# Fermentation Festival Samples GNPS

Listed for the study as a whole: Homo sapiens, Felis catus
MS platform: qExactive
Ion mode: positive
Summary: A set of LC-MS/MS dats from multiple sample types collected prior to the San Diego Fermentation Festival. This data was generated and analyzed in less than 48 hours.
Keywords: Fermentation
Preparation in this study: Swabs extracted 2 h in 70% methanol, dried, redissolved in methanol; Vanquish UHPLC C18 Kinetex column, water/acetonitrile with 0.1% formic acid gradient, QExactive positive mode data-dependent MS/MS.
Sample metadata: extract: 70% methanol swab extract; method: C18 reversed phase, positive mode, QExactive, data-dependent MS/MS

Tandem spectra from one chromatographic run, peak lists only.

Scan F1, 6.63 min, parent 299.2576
       m/e    rel_int
  109.1013        999
  111.1169        280
  119.0855        184
  121.1012        322
  123.1169        500
  133.1011        288
  135.1167        227
  137.1325        290
  147.1167        195
  151.1114        181
  161.1320        206
  207.2103        251
  217.1946        504
  235.2056        161

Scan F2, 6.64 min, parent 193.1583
       m/e    rel_int
  105.0700        115
  107.0857        125
  109.1013        231
  111.0806         42
  119.0856        226
  121.1011         72
  123.0806         20
  123.1174         23
  133.1011        274
  135.1167        145
  147.1169        187
  149.1324        168
  175.1479        864
  193.1584        999

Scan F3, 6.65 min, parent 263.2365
       m/e    rel_int
  109.1014        578
  119.0856        207
  121.1011        299
  123.1169        309
  133.1011        320
  135.1166        272
  147.1166        236
  149.1323        234
  161.1323        318
  163.1478        200
  165.1637        203
  175.1480        211
  245.2260        926
  263.2365        999

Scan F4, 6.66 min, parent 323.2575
       m/e    rel_int
  105.0700        335
  107.0858        516
  119.0857        249
  121.1012        263
  125.0965        283
  133.1014        509
  135.1166        277
  147.1166        505
  149.1321        307
  151.1116        755
  161.1323        476
  175.1478        253
  231.2106        309
  277.2157        999

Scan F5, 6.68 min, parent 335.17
       m/e    rel_int
  149.0229         15
  237.0571         61
  241.0519         13
  243.0672         43
  255.0669         94
  283.1144         54
  329.1201         44
  331.1350        206
  333.1506        649
  335.1662        999

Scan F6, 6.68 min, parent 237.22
       m/e    rel_int
  107.0858        327
  109.1013        401
  111.0808        134
  111.1171        188
  121.1012        569
  123.1169        334
  125.0957         93
  135.1168        648
  137.1323        217
  149.1324        575
  163.1479        372
  177.1630         85
  219.2104        999
  237.2209        845

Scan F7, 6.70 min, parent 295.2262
       m/e    rel_int
  105.0701        277
  107.0857        348
  109.1014        597
  121.1012        453
  125.0966        423
  133.1011        339
  135.1169        438
  147.1165        331
  151.1115        457
  161.1319        244
  163.1117        247
  165.1271        316
  267.2678        251
  277.2158        999

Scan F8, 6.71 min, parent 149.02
       m/e    rel_int
  105.0338        640
  107.0856         27
  121.0285        156
  121.1014         24
  131.0490         42
  149.0233        999

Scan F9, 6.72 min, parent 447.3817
       m/e    rel_int
  109.1014        236
  123.1169        162
  133.1011        151
  135.1168        152
  145.1011        188
  147.1167        220
  157.1011        274
  159.1166        374
  161.1325        153
  173.1326        200
  175.1119        161
  253.1951        203
  393.3510        999
  411.3626        558

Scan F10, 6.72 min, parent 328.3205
       m/e    rel_int
  109.1015        127
  111.1171         38
  123.1169         69
  137.1323         45
  310.3099        320
  311.2939        999
  328.3202        130

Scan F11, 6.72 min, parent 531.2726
       m/e    rel_int
  111.0446         20
  117.0699         21
  119.0857        999
  133.0648        144
  233.1147         22
  321.2380         30

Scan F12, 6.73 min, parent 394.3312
       m/e    rel_int
  107.0858         32
  109.1011         82
  114.0915        409
  115.0755        999
  119.0854         25
  121.1009         61
  123.1170         62
  132.1019        973
  133.1012         32
  161.1321         39
  263.2365         43

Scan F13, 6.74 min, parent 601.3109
       m/e    rel_int
  177.0286         57
  179.0677        199
  213.0288         47
  259.0338        428
  315.0962        999
  369.1065         45
  425.1693         53
  443.1799        150
  471.1747        207
  499.2422        584
  501.2578         87
  527.2371        313
  545.2478        195
  601.3111        618

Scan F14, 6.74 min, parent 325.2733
       m/e    rel_int
  107.0858        142
  109.1014        206
  121.1013        232
  131.0854        135
  135.1168        212
  147.1167        999
  153.1273        199
  163.1477        154
  165.1272        311
  173.1324        151
  181.1584        142
  243.2104        292
  261.2207        252
  279.2316        346

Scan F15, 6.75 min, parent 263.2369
       m/e    rel_int
  107.0858        237
  109.1015        632
  119.0854        143
  121.1012        336
  123.1168        340
  133.1012        368
  135.1166        239
  147.1170        275
  149.1326        194
  161.1322        329
  163.1475         91
  175.1480        171
  245.2260        930
  263.2372        999

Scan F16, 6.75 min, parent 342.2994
       m/e    rel_int
  109.1014        371
  121.1014        266
  123.1169        218
  135.1169        313
  147.1167        999
  163.1481        216
  165.1272        397
  211.2054        258
  243.2104        381
  261.2211        403
  279.2316        878
  279.2675        353
  307.2626        900
  325.2731        189

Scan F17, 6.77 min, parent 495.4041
       m/e    rel_int
  107.0859        295
  109.1014        520
  119.0856        241
  121.1013        264
  135.1164        229
  147.1164        306
  151.1115        240
  165.1272        254
  177.1271        242
  183.1744        256
  259.2050        241
  277.2159        999
  295.2263        327
  477.3358        287

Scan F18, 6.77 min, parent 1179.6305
       m/e    rel_int
  179.0676         42
  259.0329         87
  315.0964        411
  443.1793         31
  471.1751        135
  499.2421        269
  501.2591         56
  527.2369        269
  545.2484        203
  601.3106        999

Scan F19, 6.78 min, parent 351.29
       m/e    rel_int
  107.0859        237
  109.1014        999
  121.1014        289
  123.1170        633
  133.1006        184
  135.1169        356
  137.1326        214
  147.1169        194
  149.1327        223
  159.1172        173
  173.1320        192
  243.2107        174
  261.2206        545
  279.2314        523

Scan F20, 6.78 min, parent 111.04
       m/e    rel_int
  102.9566        999

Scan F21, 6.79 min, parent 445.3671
       m/e    rel_int
  107.0858        222
  109.1014        369
  121.1013        198
  123.1169        217
  135.0803        277
  137.1326        187
  147.1167        203
  173.0962        219
  175.1115        262
  191.1065        720
  287.2000        574
  391.3348        211
  409.3463        585
  427.3573        999

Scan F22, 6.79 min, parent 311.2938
       m/e    rel_int
  107.0859        676
  109.1015        691
  111.1172        265
  121.1015        812
  123.1168        341
  125.0962        315
  135.1168        999
  149.1322        719
  153.1271        260
  163.1476        448
  177.1631        231
  209.1171        365
  237.1116        338
  275.2732        303

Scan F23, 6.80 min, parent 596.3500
       m/e    rel_int
  133.0858         22
  152.9948         20
  162.9788         55
  180.9895        594
  219.0054         67
  234.9997        174
  237.0521        113
  244.9845         85
  262.9949        999
  319.0575        119
  381.3518         52
  393.1303         26

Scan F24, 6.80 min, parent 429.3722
       m/e    rel_int
  109.1014        339
  121.1013        220
  133.1012        260
  135.1167        245
  145.1010        246
  147.1166        251
  149.1323        239
  159.1167        501
  175.1118        337
  253.1941        277
  271.2058        220
  393.3515        999
  411.3625        965
  429.3765        335

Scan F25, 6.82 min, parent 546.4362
       m/e    rel_int
  108.0812         37
  109.0649         58
  111.0809         69
  126.0914         58
  136.0758        214
  137.0598        339
  142.0863        244
  154.0861        999
  155.0705        190
  172.0967        716
  190.1072        303
  492.4044        116
  510.4142        566
  528.4238        278

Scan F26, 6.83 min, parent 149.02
       m/e    rel_int
  105.0339        544
  107.0859         20
  121.0286        146
  121.0399         22
  121.1012         19
  131.0494         38
  149.0233        999

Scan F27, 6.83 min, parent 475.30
       m/e    rel_int
  251.0463        435
  307.1090        999
  363.1714        902

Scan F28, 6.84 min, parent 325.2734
       m/e    rel_int
  107.0858        465
  109.1015        672
  121.1013        630
  123.1169        509
  135.1168        779
  141.1273        653
  147.1167        373
  153.1273        937
  169.1585        308
  183.1378        999
  243.2104        304
  251.2367        387
  261.2208        494
  279.2315        739

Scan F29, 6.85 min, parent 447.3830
       m/e    rel_int
  107.0861        199
  109.1015        346
  121.1014        343
  133.1010        249
  135.1170        259
  147.1167        263
  159.1168        294
  161.1319        178
  173.1321        192
  253.1951        237
  295.2408        177
  393.3512        999
  411.3631        764
  429.3746        265

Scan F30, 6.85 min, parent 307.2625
       m/e    rel_int
  107.0859        359
  109.1014        999
  121.1013        381
  123.1170        507
  131.0855        230
  135.1168        380
  137.1325        405
  149.1324        369
  151.1479        272
  163.1480        269
  173.1323        309
  243.2107        379
  261.2209        327
  307.2654        330

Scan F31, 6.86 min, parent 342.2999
       m/e    rel_int
  107.0857        546
  109.1014        933
  121.1014        495
  123.1170        410
  125.0962        453
  135.1168        735
  137.1325        381
  147.1168        526
  149.1324        362
  153.1273        413
  173.1324        311
  243.2104        365
  261.2206        659
  279.2316        999

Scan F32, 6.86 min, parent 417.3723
       m/e    rel_int
  109.1014        134
  123.1169         92
  133.1013        121
  135.1167        101
  145.1009         97
  147.1168        119
  159.1166        295
  161.1320         97
  173.1323        116
  187.1478        108
  201.1635        116
  213.1632        116
  381.3513        507
  399.3620        999

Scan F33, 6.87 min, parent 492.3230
       m/e    rel_int
  251.0461         96
  307.1089        407
  363.1714        999
  419.2348        118
  429.3355         25
  451.3159         61
  457.3308         60
  492.3276         42

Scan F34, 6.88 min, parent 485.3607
       m/e    rel_int
  109.1015        451
  121.1011        162
  123.1170        461
  135.1167        153
  137.1325        999
  149.1325        177
  161.1323        163
  173.1320        132
  191.1793        161
  201.1634        195
  245.1533        203
  247.1687        160
  425.3406        478
  485.3618        834

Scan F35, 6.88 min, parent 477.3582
       m/e    rel_int
  111.1173         98
  133.1013        122
  177.0909        104
  215.1271         99
  273.1855        131
  353.3195        225
  365.1763        112
  371.3307         96
  395.3312         98
  399.3253        996
  413.3411        999
  431.3510        260
  441.3363        155
  459.3483        150

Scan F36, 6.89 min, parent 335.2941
       m/e    rel_int
  107.0860        131
  109.1015        999
  121.1013        240
  123.1169        535
  133.1014        120
  135.1168        188
  137.1324        312
  149.1322        161
  159.1162        129
  161.1321        124
  173.1322        243
  243.2106        161
  261.2214        134
  279.2317        307

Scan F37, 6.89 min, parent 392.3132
       m/e    rel_int
  108.0786         17
  149.0232        571
  150.0266        280
  154.0837         96
  167.0337         34
  168.0373         16
  328.1805         63
  346.1923         39
  392.3130        999

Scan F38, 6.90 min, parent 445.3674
       m/e    rel_int
  109.1014        255
  121.1014        221
  123.1170        209
  133.1012        219
  135.1168        290
  145.1010        264
  147.1166        225
  149.1325        228
  173.0959        250
  381.3527        260
  385.3464        243
  409.3462        473
  427.3573        793
  445.3716        999

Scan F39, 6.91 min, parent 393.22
       m/e    rel_int
  307.1350         89
  309.1506        281
  311.1655        165
  325.1459         31
  327.1612        252
  329.1769        999
  347.1874        548
  365.1985         36

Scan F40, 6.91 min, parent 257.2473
       m/e    rel_int
  101.0603        132
  103.0756        999
  107.0858        174
  109.1013        266
  111.0808        119
  117.0913        450
  121.1012        146
  123.1171         75
  131.1064        157
  135.1168        237
  139.1114        129
  145.1221        125
  149.1324        125
  257.2474        569

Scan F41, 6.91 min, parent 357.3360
       m/e    rel_int
  107.0858        543
  109.1014        641
  111.1171        400
  121.1013        877
  123.1169        394
  125.0962        400
  135.1167        999
  139.1116        489
  149.1324        873
  153.1272        367
  163.1479        561
  177.1636        368
  191.1792        301
  303.3040        363

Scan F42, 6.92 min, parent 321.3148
       m/e    rel_int
  107.0858        229
  109.1014        722
  111.1170        461
  121.1013        469
  123.1169        408
  135.1168        538
  137.1325        188
  149.1324        350
  151.1116        270
  163.1480        195
  177.1636        152
  275.2001        137
  303.3041        647
  321.3147        999

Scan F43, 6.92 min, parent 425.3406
       m/e    rel_int
  107.0858        448
  109.1014        618
  121.1013        955
  123.1169        350
  133.1011        926
  135.1167        477
  147.1167        345
  149.1325        340
  161.1323        531
  189.1635        324
  217.1948        396
  383.3311        324
  407.3294        535
  425.3410        999

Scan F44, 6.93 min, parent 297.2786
       m/e    rel_int
  107.0858        491
  109.1014        564
  111.0807        219
  111.1171        411
  121.1013        862
  123.1169        227
  125.0962        236
  135.1168        999
  139.1116        196
  149.1324        642
  163.1480        389
  177.1636        222
  247.2417        563
  265.2523        284

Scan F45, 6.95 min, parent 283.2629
       m/e    rel_int
  107.0858        277
  109.1014        218
  111.0806        164
  111.1170        194
  121.1013        431
  123.1169        218
  125.0962        126
  135.1167        622
  137.1324        158
  149.1324        343
  163.1481        238
  219.2104        467
  237.2208        280
  283.2632        999

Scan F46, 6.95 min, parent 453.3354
       m/e    rel_int
  107.0858        531
  109.1014        668
  119.0857        450
  121.1013        999
  123.1168        252
  133.1012        363
  135.1169        306
  147.1168        232
  203.1794        835
  217.1947        245
  263.1637        250
  357.2419        497
  435.3257        264
  453.3373        946

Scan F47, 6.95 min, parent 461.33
       m/e    rel_int
  109.1014        422
  123.1167        350
  135.1167        404
  189.0908        432
  229.1221        368
  243.1376        431
  261.1482        467
  285.1842        360
  383.2931        473
  397.3062        372
  401.3024        514
  415.3175        500
  443.3076        355
  461.3291        999

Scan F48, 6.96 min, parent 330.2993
       m/e    rel_int
  109.1013        999
  119.0858        361
  121.1011        546
  123.1170        438
  133.1011        549
  135.1169        344
  139.1113        469
  147.1164        351
  149.1322        318
  161.1325        387
  173.1176        366
  175.1482        304
  245.2262        767
  263.2360        418

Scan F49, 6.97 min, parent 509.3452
       m/e    rel_int
  109.1011         16
  127.1114         11
  133.0858         10
  140.0677         12
  197.0783        284
  209.1156         11
  253.1036         77
  313.2731        118
  327.2504         11
  343.2473         12
  365.2264         14
  468.3532        138
  491.3177         11
  509.3411        999

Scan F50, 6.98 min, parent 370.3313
       m/e    rel_int
  109.1015         76
  114.0916        341
  115.0755        928
  118.0864         55
  123.1171         42
  132.1019        999

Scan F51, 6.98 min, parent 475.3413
       m/e    rel_int
  107.0857        416
  109.1014        658
  111.1170        338
  121.1013        615
  123.1169        412
  135.1167        999
  137.0596        762
  149.1323        487
  163.1480        547
  177.1636        500
  257.1532        407
  275.2729        761
  307.1090        373
  411.3262        413

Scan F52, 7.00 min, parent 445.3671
       m/e    rel_int
  107.0860        355
  109.1014        426
  121.1014        359
  123.0806        999
  133.1010        321
  135.1164        268
  145.1009        238
  147.1165        267
  149.1324        311
  151.0754        424
  191.1062        251
  287.1994        229
  359.0280        239
  427.3594        390

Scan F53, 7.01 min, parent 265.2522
       m/e    rel_int
  107.0859        212
  109.1014        478
  111.1171        271
  121.1013        539
  123.1170        210
  135.1168        610
  137.1323        120
  149.1324        419
  151.1479        104
  163.1479        223
  177.1635        163
  191.1791        103
  247.2418        666
  265.2522        999

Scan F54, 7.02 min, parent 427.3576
       m/e    rel_int
  107.0858        562
  109.1015        791
  121.1013        667
  123.1170        446
  133.1010        322
  135.1168        531
  147.1167        558
  149.1323        504
  153.0908        350
  191.1792        877
  203.1794        532
  217.1950        570
  409.3478        593
  427.3562        999

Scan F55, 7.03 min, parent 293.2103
       m/e    rel_int
  107.0858        120
  109.1016        106
  119.0856        104
  123.0805         81
  133.1012         80
  145.1012         89
  149.0959        155
  151.1116        999
  159.1166        108
  163.1115        304
  177.1272        145
  223.1323        280
  275.2003        223
  293.2126        417

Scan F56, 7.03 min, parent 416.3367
       m/e    rel_int
  109.1014        149
  111.1171         25
  113.0600         36
  115.0755         89
  121.0649        151
  123.1171         73
  125.0598        999
  137.1324         32
  143.0702        684
  151.1480         22
  221.2261         24
  239.2365        145

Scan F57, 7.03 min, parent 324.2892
       m/e    rel_int
  107.0858        365
  109.1013        401
  111.1171        307
  121.1013        556
  125.0961        332
  135.1167        805
  139.1116        394
  149.1324        712
  153.1272        380
  163.1479        552
  177.1636        403
  191.1790        297
  247.2416        999
  265.2521        469

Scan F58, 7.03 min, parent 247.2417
       m/e    rel_int
  107.0858        335
  109.1014        273
  121.1013        597
  123.1169        154
  124.0870        289
  135.1168        629
  137.1323         67
  149.1323        478
  151.1480         70
  163.1480        327
  165.1637         87
  177.1636        252
  191.1792        188
  247.2417        999

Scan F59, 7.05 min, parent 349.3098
       m/e    rel_int
  107.0858        307
  109.1014        999
  121.1013        401
  123.1169        599
  131.0854        245
  135.1168        412
  137.1324        452
  149.1323        305
  159.1169        349
  173.1324        277
  243.2103        365
  251.2007        255
  261.2214        321
  279.2321        307

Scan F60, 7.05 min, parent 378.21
       m/e    rel_int
  237.0575         28
  255.0669         31
  257.0829         36
  333.1508        109
  335.1662        691
  337.1820        681
  353.1770        130
  355.1926        999
